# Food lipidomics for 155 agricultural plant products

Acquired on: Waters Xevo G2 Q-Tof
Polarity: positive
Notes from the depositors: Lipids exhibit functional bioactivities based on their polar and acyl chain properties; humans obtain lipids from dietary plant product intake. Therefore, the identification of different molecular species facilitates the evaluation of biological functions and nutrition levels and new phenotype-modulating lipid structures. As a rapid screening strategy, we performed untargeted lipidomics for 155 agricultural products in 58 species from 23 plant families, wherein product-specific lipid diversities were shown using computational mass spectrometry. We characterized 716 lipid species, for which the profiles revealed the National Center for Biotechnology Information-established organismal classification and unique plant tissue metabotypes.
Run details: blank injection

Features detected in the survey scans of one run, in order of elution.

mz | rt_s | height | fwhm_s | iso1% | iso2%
381.306 | 178 | 3.1e2 | 3 | - | -
144.985 | 178 | 2.9e2 | 1 | - | -
341.303 | 178 | 2.7e2 | 2 | - | -
169.089 | 178 | 1.4e2 | 2 | - | -
441.354 | 178 | 1.4e2 | 1 | - | -
171.149 | 178 | 4.4e2 | 2 | - | -
279.157 | 178 | 4.4e2 | 3 | - | -
359.311 | 178 | 3.1e2 | 2 | - | -
688.487 | 178 | 2.4e2 | 4 | - | -
155.980 | 178 | 2.0e2 | 5 | - | -
129.100 | 179 | 2.9e2 | 2 | - | -
146.982 | 179 | 1.6e2 | 2 | - | -
156.115 | 179 | 1.4e2 | 1 | - | -
566.384 | 179 | 4.7e2 | 5 | - | -
714.511 | 179 | 2.4e2 | 5 | - | -
172.957 | 179 | 1.9e2 | 1 | - | -
170.126 | 180 | 5.4e2 | 4 | - | -
207.160 | 180 | 2.1e2 | 2 | - | -
690.502 | 180 | 1.7e2 | 3 | - | -
182.990 | 180 | 1.4e2 | 1 | - | -
139.121 | 180 | 1.5e2 | 2 | - | -
341.318 | 180 | 1.5e2 | 2 | - | -
328.326 | 181 | 3.4e2 | 3 | - | -
567.400 | 181 | 2.4e2 | 4 | - | -
265.148 | 181 | 1.8e2 | 6 | - | -
285.218 | 181 | 1.2e2 | 4 | - | -
805.542 | 182 | 1.5e2 | 4 | - | -
478.361 | 183 | 1.6e2 | 2 | - | -
328.311 | 183 | 1.4e2 | 4 | - | -
113.131 | 183 | 4.4e2 | 2 | - | -
150.025 | 184 | 4.6e2 | 3 | - | -
524.400 | 185 | 2.1e2 | 7 | - | -
464.342 | 185 | 1.5e2 | 3 | - | -
261.140 | 185 | 4.6e2 | 5 | - | -
397.298 | 185 | 4.0e2 | 2 | - | -
199.174 | 185 | 3.1e2 | 3 | - | -
219.175 | 185 | 1.9e2 | 5 | - | -
714.494 | 185 | 1.3e2 | 4 | - | -
804.547 | 186 | 4.2e2 | 5 | - | -
155.973 | 186 | 3.2e2 | 5 | - | -
